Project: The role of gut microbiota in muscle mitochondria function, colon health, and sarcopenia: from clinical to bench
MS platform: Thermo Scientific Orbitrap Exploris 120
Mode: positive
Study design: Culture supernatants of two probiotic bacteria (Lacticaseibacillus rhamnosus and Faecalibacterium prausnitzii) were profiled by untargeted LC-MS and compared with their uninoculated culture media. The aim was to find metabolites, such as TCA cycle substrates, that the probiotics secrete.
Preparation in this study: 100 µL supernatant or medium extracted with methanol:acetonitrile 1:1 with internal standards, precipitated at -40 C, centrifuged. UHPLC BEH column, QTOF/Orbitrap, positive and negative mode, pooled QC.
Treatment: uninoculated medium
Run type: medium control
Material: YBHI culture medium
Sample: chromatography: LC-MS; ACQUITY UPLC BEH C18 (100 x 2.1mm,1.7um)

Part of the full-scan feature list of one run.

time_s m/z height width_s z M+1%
178 676.4 1.4e6 3 1 49
178 395.2 1.3e6 4 - -
178 535.3 1.1e6 3 - -
178 408.2 9.6e5 3 - -
178 197.1 9.1e5 3 - -
178 514.3 9.0e5 5 - -
178 303.1 8.1e5 4 - -
178 550.3 7.4e5 5 - -
178 822.5 4.7e5 5 1 53
178 906.5 4.2e5 7 1 57
178 383.2 4.1e5 9 - -
178 809.4 3.1e5 5 - -
178 114.1 2.8e5 13 - -
178 423.2 2.5e5 6 - -
178 201.1 2.2e6 3 - -
178 278.1 2.1e6 3 - -
178 318.1 1.3e6 3 - -
178 187.1 1.1e6 7 - -
178 157.1 7.7e5 3 - -
178 199.1 4.1e5 8 - -
179 264.1 3.0e6 3 - -
179 692.3 1.3e6 5 1 38
179 483.3 1.1e6 3 - -
179 864.5 9.0e5 4 1 45
179 234.1 7.1e5 3 - -
179 759.4 4.7e5 7 - -
179 159.1 3.9e5 7 - -
179 886.5 3.4e5 3 - -
180 251.1 2.5e6 3 - -
180 709.4 1.9e6 3 1 42
180 775.4 1.8e6 4 - -
180 300.2 1.4e6 5 - -
180 513.3 1.3e6 4 - -
180 557.3 1.1e6 6 1 54
180 148.1 1.0e6 5 - -
180 634.4 9.0e5 3 - -
180 169.1 7.0e5 5 - -
180 235.1 4.4e5 9 - -
180 800.4 3.9e5 5 - -
180 658.3 3.1e5 8 - -
180 878.5 2.9e5 4 - -
180 941.6 2.7e5 3 - -
180 757.4 2.5e5 7 - -
181 723.4 3.6e6 4 1 49
181 720.4 2.7e6 3 - -
181 728.3 2.2e6 4 - -
181 741.4 1.7e6 3 1 41
181 850.4 1.7e6 3 1 50
181 365.2 1.6e6 7 - -
181 401.3 1.5e6 3 - -
181 378.2 1.3e6 2 1 21
181 524.3 1.1e6 3 - -
181 171.1 1.1e6 3 - -
181 409.2 1.1e6 3 - -
181 639.3 8.0e5 5 - -
181 527.3 7.9e5 5 - -
181 488.3 7.6e5 5 - -
181 223.1 7.4e5 5 - -
181 475.3 7.0e5 3 - -
181 872.4 6.8e5 4 - -
181 575.3 6.6e5 5 - -
181 905.5 6.6e5 4 - -
181 752.4 6.6e5 3 - -
181 510.3 6.3e5 5 - -
181 361.2 6.2e5 9 - -
181 539.3 6.0e5 3 - -
181 173.1 5.6e5 5 - -
181 536.3 4.9e5 7 - -
181 188.2 4.5e5 11 - -
181 607.4 4.4e5 4 - -
181 647.4 4.2e5 3 - -
181 498.3 4.1e5 5 - -
181 499.3 4.0e5 5 - -
181 110.1 3.8e5 4 - -
181 432.2 3.6e5 6 - -
181 808.5 3.4e5 5 - -
181 543.3 3.2e5 5 - -
181 474.2 3.1e5 5 - -
182 328.1 2.3e6 4 1 18
182 195.1 2.2e6 3 - -
182 744.3 2.0e6 3 1 71
182 351.2 1.8e6 3 - -
182 331.2 1.8e6 3 - -
182 123.0 1.8e6 2 - -
182 200.2 1.5e6 23 - -
182 453.3 1.3e6 3 - -
182 1001.5 1.2e6 4 1 56
182 342.2 1.2e6 4 - -
182 343.2 9.8e5 4 - -
182 591.3 9.1e5 4 - -
182 761.4 7.8e5 3 1 28
182 655.3 7.7e5 5 - -
182 559.3 7.3e5 3 - -
182 810.5 7.0e5 3 - -
182 810.0 6.9e5 7 - -
182 370.2 6.5e5 7 - -
182 413.2 4.6e5 5 - -
182 888.4 4.3e5 5 - -
182 780.4 3.9e5 5 - -
182 429.2 2.5e5 8 - -
182 892.4 2.5e5 7 - -
182 80.0 2.4e5 4 - -
182 265.1 2.9e6 3 - -
182 425.2 2.3e6 3 - -
182 614.3 2.1e6 5 - -
182 284.1 1.8e6 3 - -
182 404.2 1.7e6 3 - -
182 228.2 1.6e6 3 - -
182 147.0 1.5e6 3 - -
182 369.2 9.2e5 5 - -
182 272.2 8.0e5 3 - -
182 344.1 4.6e5 4 - -
182 838.4 4.2e5 3 - -
182 777.4 3.9e5 5 - -
182 477.2 3.8e5 3 - -
182 484.3 3.6e5 6 - -
182 204.1 2.3e5 3 - -
183 673.3 7.6e5 3 - -
183 186.1 7.2e5 15 - -
183 739.4 7.0e5 3 1 33
183 799.4 4.4e5 3 - -
183 394.2 3.4e5 3 - -
183 774.3 3.4e5 5 - -
183 127.1 3.2e5 9 - -
183 963.5 2.4e5 3 - -
184 146.1 1.6e6 3 - -
184 156.0 9.2e5 3 - -
184 267.1 7.5e5 2 - -
184 257.0 7.3e5 5 - -
184 294.1 4.7e5 7 - -
184 463.1 3.3e5 3 - -
184 652.3 2.3e6 3 - -
184 258.0 2.0e6 4 - -
184 396.2 1.8e6 3 - -
184 401.9 1.5e6 3 - -
184 434.0 9.2e5 4 - -
184 597.9 8.9e5 4 - -
184 499.9 7.7e5 3 - -
184 472.2 7.0e5 6 - -
185 349.0 2.8e6 3 - -
185 175.1 2.5e6 3 - -
185 307.0 1.7e6 3 - -
185 750.2 1.4e6 3 1 54
185 284.1 9.4e5 4 - -
185 322.1 8.9e5 3 - -
185 405.0 8.7e5 3 - -
185 544.9 8.6e5 2 - -
185 848.2 8.2e5 5 - -
185 447.0 8.2e5 3 - -
185 615.3 8.0e5 5 1 41
185 740.9 6.5e5 2 - -
185 642.9 6.4e5 3 - -
185 253.0 6.3e5 2 - -
185 550.3 6.1e5 4 - -
185 414.9 4.4e5 4 - -
185 654.3 4.1e5 3 - -
185 512.9 4.0e5 5 - -
185 454.0 3.9e5 4 - -
185 306.2 3.5e5 5 - -
185 420.0 3.4e5 3 - -
185 610.8 3.2e5 4 - -
185 129.1 3.0e5 5 - -
185 277.9 2.9e5 5 - -
185 279.0 2.7e5 5 - -
185 946.2 2.6e5 3 - -
185 376.9 2.6e5 4 - -
186 208.0 1.7e6 6 - -
186 347.2 1.5e6 3 - -
186 246.1 1.1e6 3 - -
186 736.8 3.3e5 4 - -
186 824.8 3.7e6 3 1 15
186 585.9 3.6e6 3 1 19
186 779.8 3.2e6 3 - -
186 336.9 3.1e6 4 - -
186 920.8 3.0e6 3 1 29
186 487.9 2.5e6 3 1 15
186 922.8 2.3e6 3 - -
186 781.8 2.3e6 3 - -
186 728.8 1.7e6 3 - -
186 877.8 1.6e6 3 1 30
186 292.0 1.6e6 3 - -
186 879.8 1.3e6 3 - -
186 434.9 1.2e6 4 - -
186 1018.7 1.1e6 3 1 39
186 540.9 1.1e6 3 1 22
186 1020.7 1.1e6 3 - -
186 975.8 1.1e6 3 - -
186 238.9 1.1e6 4 - -
186 70.1 1.1e6 4 - -
186 638.9 1.0e6 3 1 24
186 443.0 1.0e6 3 1 18
186 292.9 1.0e6 6 - -
186 341.1 9.5e5 4 - -
186 685.9 8.4e5 3 - -
186 303.2 8.0e5 3 - -
186 345.0 7.9e5 3 - -
186 924.8 6.9e5 3 - -
186 738.9 6.9e5 3 - -
186 213.0 6.6e5 4 - -
186 977.8 6.3e5 3 - -
186 345.9 6.2e5 3 - -
186 695.9 5.1e5 4 1 67
186 783.8 5.1e5 3 - -
186 140.9 4.6e5 4 - -
186 1116.7 4.6e5 3 - -
186 318.9 4.6e5 4 - -
186 723.8 4.1e5 4 - -
186 723.3 3.9e5 2 - -
186 794.8 3.5e5 3 - -
186 745.8 3.4e5 3 - -
186 1022.7 3.1e5 3 - -
186 165.1 3.1e5 2 - -
186 80.5 3.0e5 4 - -
186 964.7 2.8e5 3 - -
186 1156.6 2.5e5 4 - -
186 794.3 2.5e5 3 - -
186 744.8 2.4e5 3 - -
186 1158.6 2.2e5 3 - -
187 372.9 2.4e6 7 - -
187 666.8 2.3e6 4 1 12
187 764.7 2.1e6 3 1 26
187 470.8 2.0e6 4 - -
187 766.7 1.3e6 4 1 17
187 862.7 1.2e6 4 1 34
187 668.8 1.2e6 4 - -
187 531.2 1.1e6 5 - -
187 568.8 1.1e6 4 - -
187 864.7 9.6e5 4 1 34
187 374.8 8.6e5 5 - -
187 962.7 7.4e5 4 - -
187 1012.3 7.0e5 3 1 60
187 569.1 6.8e5 5 - -
187 960.7 6.5e5 4 - -
187 570.8 5.7e5 4 - -
187 1110.3 4.2e5 4 - -
187 403.9 4.1e5 5 - -
187 1060.7 3.7e5 3 - -
187 1058.7 3.4e5 3 - -
187 866.7 3.3e5 3 - -
187 112.9 3.2e5 5 - -
188 178.9 3.3e6 5 - -
188 290.9 2.7e6 5 - -
188 455.2 2.7e6 6 - -
188 838.4 2.5e6 5 1 45
188 493.2 1.9e6 5 - -
188 914.4 1.7e6 3 1 47
188 423.1 1.1e6 4 1 14
188 472.8 8.3e5 5 - -
188 521.1 3.7e5 5 - -
188 450.1 3.6e5 5 - -
188 232.1 3.0e6 4 - -
188 317.2 1.9e6 3 - -
188 308.0 1.7e6 3 - -
188 270.1 1.7e6 3 - -
188 277.0 1.6e6 3 - -
188 632.3 1.2e6 2 1 34
188 314.1 7.2e5 3 - -
188 670.2 7.1e5 2 - -
188 393.1 7.1e5 5 - -
188 96.9 6.8e5 4 - -
188 473.3 6.8e5 3 - -
188 286.2 6.0e5 2 - -
188 477.2 5.5e5 5 - -
188 324.1 5.1e5 5 - -
188 362.1 5.0e5 3 - -
188 352.1 4.5e5 7 - -
188 406.0 4.5e5 7 - -
188 428.8 2.8e5 5 - -
188 543.3 2.6e5 2 - -
188 644.3 2.4e5 5 - -
189 472.2 7.1e5 5 - -
190 504.2 1.8e6 4 - -
190 322.2 1.6e6 3 1 15
190 293.1 1.4e6 4 - -
190 635.3 1.3e6 5 1 35
190 876.4 1.1e6 8 1 53
190 351.2 9.2e5 4 - -
190 711.2 6.2e5 4 - -
190 615.3 2.7e5 5 - -
190 546.2 3.7e6 3 1 25
190 385.1 2.7e6 5 1 16
190 673.3 2.0e6 3 - -
190 750.3 1.2e6 5 - -
190 685.3 4.2e5 5 - -
190 371.1 3.6e5 5 - -
190 389.1 3.3e5 7 - -
190 827.3 2.7e5 5 - -
191 387.3 1.2e6 4 - -
191 183.1 6.3e5 3 - -
191 120.1 5.3e5 15 - -
191 620.3 2.6e5 3 - -
191 213.1 2.4e5 6 - -
192 74.9 2.1e6 3 - -
192 524.3 2.1e6 4 - -
192 79.1 1.6e6 3 - -
192 360.2 1.6e6 3 - -
192 696.3 1.2e6 3 - -
192 603.3 1.0e6 3 1 39
192 75.0 7.1e5 3 - -
192 772.4 5.8e5 3 - -
192 814.5 5.7e5 4 1 49
192 79.3 5.5e5 3 - -
192 619.8 5.4e5 3 1 32
192 978.6 4.9e5 4 1 89
192 100.1 4.5e5 3 - -
192 125.0 4.0e5 2 - -
192 334.2 3.7e5 3 - -
192 634.3 3.3e5 5 - -
192 663.4 3.2e5 3 - -
192 296.1 3.0e5 8 - -
192 810.4 2.8e5 3 - -
192 204.1 2.5e5 7 - -
192 601.2 2.3e5 5 1 63
192 853.4 2.3e5 3 - -
192 458.2 2.3e5 9 - -
192 230.1 2.9e6 3 - -
192 563.2 2.7e6 4 1 23
192 1079.6 1.8e6 4 1 74
192 245.2 1.6e6 3 1 20
192 184.1 1.4e6 3 - -
192 355.1 9.8e5 7 - -
192 130.1 9.4e5 3 - -
192 380.2 8.0e5 4 - -
192 314.2 6.3e5 4 - -
192 195.1 5.8e5 3 - -
192 292.1 5.4e5 5 - -
192 302.2 5.3e5 4 - -
192 340.1 4.9e5 5 - -
192 83.5 4.7e5 4 - -
192 203.1 4.1e5 3 - -
192 144.1 4.0e5 3 - -
192 412.2 3.8e5 9 - -
192 394.2 3.4e5 10 - -
192 268.1 2.9e5 3 - -
192 711.9 2.7e5 5 - -
193 789.3 1.8e6 5 1 51
193 373.2 1.5e6 4 - -
193 1117.6 1.4e6 4 1 61
193 371.2 6.7e5 5 - -
193 411.2 6.4e5 4 - -
193 300.2 4.9e5 3 - -
193 722.4 4.6e5 5 1 46
193 199.1 3.8e5 12 - -
193 505.1 3.6e5 9 - -
193 600.8 2.5e5 3 - -
194 616.2 1.9e6 3 - -
194 173.1 1.5e6 5 - -
194 613.2 6.5e5 9 - -
194 235.1 4.1e5 17 - -
194 104.1 3.4e5 7 - -
195 593.2 3.7e6 3 1 26
195 88.5 2.7e6 3 - -
195 277.1 2.7e6 3 - -
195 452.2 2.4e6 5 - -
195 157.1 2.0e6 3 - -
195 244.1 1.9e6 3 - -
195 336.2 1.8e6 2 - -
195 430.2 1.7e6 4 - -
195 578.3 1.7e6 4 - -
195 131.1 1.7e6 3 - -
195 437.2 1.3e6 8 - -
195 470.2 1.2e6 3 - -
195 129.1 1.0e6 3 - -
195 433.2 1.0e6 3 - -
195 315.0 8.7e5 2 - -
195 225.1 8.4e5 3 - -
195 112.1 7.9e5 3 - -
195 197.1 7.8e5 2 - -
195 712.4 6.5e5 4 - -
195 378.2 4.0e5 3 - -
195 74.1 3.8e5 16 - -
195 159.1 3.7e5 5 - -
195 808.4 3.6e5 6 - -
195 143.1 2.9e5 5 - -
195 651.1 2.6e5 3 - -
196 215.1 3.6e6 4 1 11
196 529.2 3.3e6 4 1 26
196 148.0 3.3e6 3 1 7
196 366.2 2.4e6 5 - -
196 174.1 2.0e6 11 - -
196 84.4 1.9e6 4 - -
196 374.2 1.7e6 5 1 18
196 272.2 1.7e6 5 - -
196 381.2 1.3e6 12 - -
196 356.2 1.2e6 3 - -
196 257.2 1.1e6 4 - -
196 562.3 1.1e6 4 - -
196 679.9 9.8e5 3 - -
196 312.1 8.8e5 7 - -
196 542.2 6.7e5 5 - -
196 392.2 6.5e5 3 1 43
196 565.3 6.4e5 3 - -
196 410.2 6.3e5 5 - -
196 499.3 5.9e5 2 - -
196 248.1 5.0e5 7 - -
196 783.3 4.6e5 11 - -
196 506.3 4.3e5 9 1 50
196 186.1 3.8e5 9 - -
196 419.2 2.5e5 9 - -
196 165.1 2.5e5 11 - -
